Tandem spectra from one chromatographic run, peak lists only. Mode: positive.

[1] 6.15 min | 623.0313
289.933 <738>, 393.961 <1358>, 413.974 <724>, 415.966 <1104>, 455.983 <1745>, 475.989 <1529>, 477.985 <2954>, 540.003 <8207>, 558.015 <2470>, 623.032 <10000>

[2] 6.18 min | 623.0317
393.966 <1669>, 413.969 <893>, 415.967 <1001>, 455.982 <1822>, 475.987 <1386>, 477.984 <3296>, 540.004 <8097>, 541.008 <997>, 558.014 <2889>, 623.031 <10000>

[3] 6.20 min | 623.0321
393.964 <1191>, 413.972 <881>, 415.968 <1015>, 455.982 <1279>, 475.991 <1591>, 477.985 <2929>, 540.004 <7560>, 541.009 <779>, 558.016 <1812>, 623.032 <10000>

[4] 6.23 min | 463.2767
355.215 <3152>, 356.219 <942>, 357.222 <88>, 373.230 <117>, 463.277 <10000>

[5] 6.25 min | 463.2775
107.061 <107>, 119.060 <138>, 131.024 <114>, 282.267 <142>, 355.215 <3804>, 356.219 <1204>, 373.234 <134>, 374.239 <130>, 461.284 <152>, 463.277 <10000>

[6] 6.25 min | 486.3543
95.058 <2129>, 107.059 <931>, 147.094 <1204>, 149.111 <4690>, 191.089 <3206>, 219.194 <1324>, 231.121 <1172>, 245.142 <1014>, 315.219 <10000>, 316.226 <2769>

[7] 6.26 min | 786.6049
124.975 <216>, 184.055 <10000>, 185.058 <1041>, 599.502 <1663>, 600.509 <719>, 784.480 <211>, 786.604 <641>

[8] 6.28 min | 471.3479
135.094 <3289>, 139.053 <1243>, 157.080 <4622>, 159.096 <3833>, 171.096 <1385>, 173.114 <1223>, 201.146 <1743>, 377.312 <10000>, 378.315 <3735>, 453.333 <1306>

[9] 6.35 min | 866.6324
154.005 <591>, 163.126 <482>, 170.136 <2012>, 184.057 <1097>, 263.226 <457>, 268.116 <2024>, 269.123 <400>, 599.503 <10000>, 600.507 <3992>, 601.508 <908>

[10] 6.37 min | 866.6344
146.960 <490>, 154.006 <596>, 170.135 <2195>, 184.056 <1718>, 263.226 <648>, 268.117 <2500>, 599.502 <10000>, 600.504 <4370>, 601.512 <897>, 866.632 <464>

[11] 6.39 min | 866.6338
154.005 <541>, 170.135 <1592>, 184.054 <1070>, 263.225 <980>, 268.117 <3152>, 269.123 <411>, 599.503 <10000>, 600.505 <4314>, 601.510 <1364>, 866.625 <611>

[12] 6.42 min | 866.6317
95.061 <341>, 154.005 <525>, 170.135 <2094>, 184.053 <1324>, 263.221 <358>, 268.118 <1746>, 269.122 <421>, 599.503 <10000>, 600.504 <5161>, 601.508 <817>

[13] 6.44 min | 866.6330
154.004 <352>, 170.135 <1693>, 184.055 <1436>, 263.220 <317>, 268.118 <2386>, 269.120 <349>, 599.500 <10000>, 600.505 <4653>, 601.509 <754>, 866.631 <416>

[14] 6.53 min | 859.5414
95.060 <762>, 144.053 <654>, 184.059 <589>, 263.223 <894>, 283.009 <679>, 285.085 <4360>, 575.503 <643>, 599.501 <10000>, 600.503 <5483>, 601.510 <1293>

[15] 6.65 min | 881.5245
81.041 <657>, 283.007 <10000>, 284.013 <736>, 599.503 <3193>, 600.512 <974>, 601.506 <1002>, 621.487 <1455>, 741.449 <815>, 764.420 <691>, 881.519 <3704>

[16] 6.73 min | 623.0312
331.943 <936>, 393.963 <1529>, 413.971 <1082>, 455.983 <1279>, 475.995 <1205>, 477.985 <3562>, 540.004 <8498>, 541.010 <1352>, 558.013 <2729>, 623.029 <10000>

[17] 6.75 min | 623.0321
331.943 <737>, 393.965 <1265>, 413.972 <1021>, 415.969 <1093>, 455.981 <1508>, 475.987 <1366>, 477.986 <2832>, 540.004 <7302>, 558.014 <2600>, 623.032 <10000>

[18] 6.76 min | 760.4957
167.959 <443>, 184.055 <10000>, 185.058 <507>, 185.972 <320>, 575.503 <1954>, 576.507 <891>, 599.505 <1014>, 600.509 <389>, 758.578 <785>, 760.489 <3884>

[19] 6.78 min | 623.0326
393.965 <1556>, 413.968 <761>, 415.965 <929>, 455.981 <1818>, 475.989 <2051>, 477.985 <3335>, 540.003 <7795>, 541.007 <902>, 558.012 <2286>, 623.032 <10000>

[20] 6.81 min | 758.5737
86.069 <272>, 167.959 <232>, 184.055 <10000>, 185.059 <524>, 263.224 <226>, 439.220 <266>, 575.502 <982>, 576.505 <351>, 599.503 <709>, 758.576 <543>

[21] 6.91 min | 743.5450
263.224 <643>, 265.239 <527>, 306.267 <871>, 337.265 <545>, 599.501 <1072>, 600.506 <430>, 601.518 <10000>, 602.523 <3960>, 603.529 <1486>, 741.447 <991>

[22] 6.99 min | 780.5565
146.961 <1729>, 184.055 <10000>, 207.981 <1187>, 575.500 <1388>, 576.506 <891>, 597.483 <1888>, 598.488 <909>, 721.480 <1685>, 722.488 <1096>, 780.550 <1929>

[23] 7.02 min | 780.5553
146.960 <1339>, 184.055 <10000>, 185.059 <670>, 207.982 <830>, 575.505 <960>, 576.505 <768>, 597.486 <1492>, 721.482 <1119>, 778.654 <614>, 780.549 <1893>

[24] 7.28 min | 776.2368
184.055 <5908>, 223.047 <2717>, 281.039 <1622>, 284.999 <2920>, 299.052 <5210>, 355.061 <10000>, 356.063 <3174>, 359.020 <3818>, 371.095 <2664>, 429.081 <2332>

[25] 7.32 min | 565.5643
281.284 <1447>, 282.267 <8936>, 283.270 <2023>, 299.294 <2458>, 309.314 <1952>, 310.300 <10000>, 311.304 <2356>, 327.327 <2585>, 328.327 <768>, 565.571 <864>

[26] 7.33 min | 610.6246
281.282 <3057>, 282.267 <9756>, 283.271 <1967>, 299.293 <4929>, 309.317 <3367>, 310.301 <10000>, 311.302 <3145>, 327.326 <4988>, 565.568 <3242>, 566.568 <2029>

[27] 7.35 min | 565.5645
281.282 <1661>, 282.267 <10000>, 283.270 <2328>, 299.293 <3057>, 309.314 <1631>, 310.299 <9937>, 311.304 <2109>, 327.327 <2747>, 328.327 <719>, 565.568 <1066>

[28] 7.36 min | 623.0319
331.943 <1135>, 393.964 <1775>, 413.971 <991>, 455.982 <1340>, 475.992 <2000>, 477.985 <2529>, 540.005 <8394>, 541.012 <1252>, 558.010 <1804>, 623.033 <10000>

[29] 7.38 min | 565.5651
281.282 <2257>, 282.267 <9780>, 283.271 <2010>, 299.293 <2446>, 300.297 <499>, 309.314 <2163>, 310.300 <10000>, 311.304 <2147>, 327.326 <1788>, 565.563 <1108>

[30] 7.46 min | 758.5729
184.055 <10000>, 185.056 <738>, 575.504 <2301>, 576.506 <829>, 599.501 <1194>, 600.504 <587>, 601.521 <1040>, 602.524 <567>, 603.531 <479>, 758.572 <694>

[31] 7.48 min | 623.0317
393.964 <1524>, 413.970 <992>, 415.966 <1242>, 455.982 <1799>, 475.988 <2066>, 477.985 <2881>, 540.005 <7319>, 541.004 <982>, 558.016 <2280>, 623.031 <10000>

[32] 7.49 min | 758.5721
163.987 <291>, 184.055 <10000>, 185.059 <584>, 337.262 <305>, 575.504 <1621>, 576.503 <671>, 599.506 <1283>, 600.509 <325>, 601.516 <971>, 758.568 <817>

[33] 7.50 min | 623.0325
331.944 <1222>, 393.963 <2266>, 413.971 <1624>, 415.966 <1165>, 455.986 <1754>, 475.988 <2294>, 477.983 <3013>, 540.003 <9468>, 558.013 <3033>, 623.033 <10000>

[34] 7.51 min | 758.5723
167.958 <427>, 184.055 <10000>, 185.060 <820>, 263.224 <404>, 575.501 <2051>, 576.507 <800>, 599.504 <1388>, 600.509 <654>, 601.513 <1316>, 758.574 <594>

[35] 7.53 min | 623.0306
331.943 <2251>, 393.965 <3021>, 413.969 <1475>, 455.985 <2022>, 475.990 <2220>, 477.984 <3454>, 540.004 <9284>, 541.008 <2276>, 558.014 <2922>, 623.031 <10000>

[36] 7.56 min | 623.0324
393.963 <2117>, 415.967 <1180>, 455.982 <1076>, 475.989 <1818>, 477.982 <2751>, 478.983 <772>, 540.005 <7377>, 541.006 <841>, 558.017 <2498>, 623.031 <10000>

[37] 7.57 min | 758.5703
184.055 <10000>, 185.058 <956>, 263.224 <461>, 575.501 <1323>, 576.507 <821>, 599.504 <1096>, 600.507 <377>, 601.520 <986>, 602.523 <375>, 758.569 <575>

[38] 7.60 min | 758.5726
124.974 <447>, 184.055 <10000>, 263.223 <648>, 575.497 <1516>, 576.505 <918>, 599.506 <1132>, 600.505 <489>, 601.520 <1353>, 602.522 <442>, 758.575 <666>

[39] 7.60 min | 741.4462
163.989 <2808>, 461.198 <5508>, 463.215 <2325>, 575.505 <1815>, 597.486 <1876>, 599.509 <1469>, 601.523 <3242>, 695.463 <1564>, 738.502 <1849>, 741.450 <10000>

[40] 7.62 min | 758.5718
123.094 <407>, 184.055 <10000>, 185.059 <589>, 575.503 <1937>, 599.503 <932>, 600.500 <536>, 601.522 <1052>, 602.520 <637>, 603.532 <508>, 758.571 <703>

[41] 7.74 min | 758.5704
184.055 <10000>, 185.055 <822>, 263.227 <777>, 337.262 <872>, 575.503 <1838>, 599.506 <1201>, 601.514 <1279>, 602.522 <773>, 603.530 <691>, 758.580 <707>

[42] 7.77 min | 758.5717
95.062 <403>, 184.055 <10000>, 185.058 <825>, 263.224 <383>, 575.499 <1277>, 576.497 <575>, 599.501 <1810>, 600.508 <706>, 601.519 <1361>, 758.578 <912>

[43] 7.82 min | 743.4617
124.915 <1107>, 142.927 <714>, 461.199 <4880>, 462.196 <1127>, 463.220 <1753>, 599.503 <974>, 601.516 <2440>, 741.446 <10000>, 741.510 <746>, 743.458 <8325>

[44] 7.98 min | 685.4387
575.505 <1407>, 664.615 <536>, 682.550 <583>, 682.635 <536>, 683.626 <720>, 685.439 <10000>

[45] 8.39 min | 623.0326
393.961 <2157>, 413.977 <1135>, 455.983 <1516>, 475.990 <1806>, 477.985 <3726>, 540.003 <9014>, 541.005 <922>, 558.018 <1951>, 621.417 <1273>, 623.033 <10000>

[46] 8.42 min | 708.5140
495.261 <7573>, 496.267 <2427>, 551.328 <8071>, 552.332 <4490>, 607.392 <10000>, 608.390 <4563>, 609.399 <1177>, 663.453 <8730>, 664.457 <4329>, 665.462 <1332>

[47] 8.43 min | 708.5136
439.198 <2019>, 495.263 <7729>, 496.265 <2517>, 551.326 <10000>, 552.331 <3093>, 607.390 <9043>, 608.395 <3660>, 663.455 <7666>, 664.458 <3779>, 665.467 <963>

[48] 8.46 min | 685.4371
683.627 <56>, 685.437 <10000>

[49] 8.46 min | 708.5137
439.197 <1020>, 495.262 <7676>, 496.265 <2881>, 551.328 <10000>, 552.331 <4041>, 607.391 <8389>, 608.395 <3970>, 609.393 <1047>, 663.455 <7837>, 664.458 <3733>

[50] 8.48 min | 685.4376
685.437 <10000>

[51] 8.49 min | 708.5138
439.199 <1295>, 495.263 <8271>, 496.266 <2839>, 551.327 <9712>, 552.329 <3372>, 607.390 <10000>, 608.394 <3887>, 663.455 <7417>, 664.457 <4351>, 665.460 <992>

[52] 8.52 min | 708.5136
439.198 <1580>, 495.263 <8403>, 496.266 <2837>, 551.327 <9805>, 552.330 <3120>, 607.391 <10000>, 608.395 <4138>, 609.397 <843>, 663.454 <7485>, 664.458 <3455>

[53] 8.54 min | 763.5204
101.046 <10000>, 102.050 <1171>, 102.103 <1622>, 109.038 <434>, 760.490 <388>, 761.483 <491>, 761.531 <674>

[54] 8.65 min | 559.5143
559.384 <522>, 559.516 <10000>

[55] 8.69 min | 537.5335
281.283 <1345>, 282.267 <10000>, 283.270 <2421>, 299.294 <2317>, 300.299 <437>, 537.536 <301>

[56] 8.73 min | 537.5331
281.282 <1562>, 282.267 <10000>, 283.272 <1913>, 299.294 <1820>, 300.300 <542>, 537.533 <208>

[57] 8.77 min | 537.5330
181.064 <408>, 281.282 <2164>, 282.268 <10000>, 283.273 <1877>, 299.292 <1570>, 311.287 <478>, 499.264 <458>, 534.356 <448>, 535.279 <388>, 535.314 <468>

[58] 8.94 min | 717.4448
437.199 <1237>, 461.205 <2810>, 462.201 <1403>, 575.508 <1780>, 599.505 <2419>, 600.512 <1753>, 601.515 <1519>, 621.491 <3105>, 623.497 <1251>, 717.454 <10000>

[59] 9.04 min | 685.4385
264.254 <1544>, 265.245 <482>, 282.267 <4136>, 300.276 <1366>, 384.371 <482>, 648.624 <848>, 649.642 <612>, 666.638 <3042>, 667.652 <1743>, 685.439 <10000>

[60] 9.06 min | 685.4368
264.254 <804>, 265.249 <598>, 282.268 <2318>, 283.271 <1471>, 300.279 <1564>, 648.637 <991>, 666.638 <2256>, 667.642 <1134>, 683.399 <492>, 685.437 <10000>

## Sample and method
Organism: Battarrea phalloides
Mass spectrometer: impact HD
Run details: material: mushroom fruiting body tissue; setting: wild collected, mushroom festival, rural; extract: methanol
Project: Mount Pisgah Mushrooms 2019 Samples
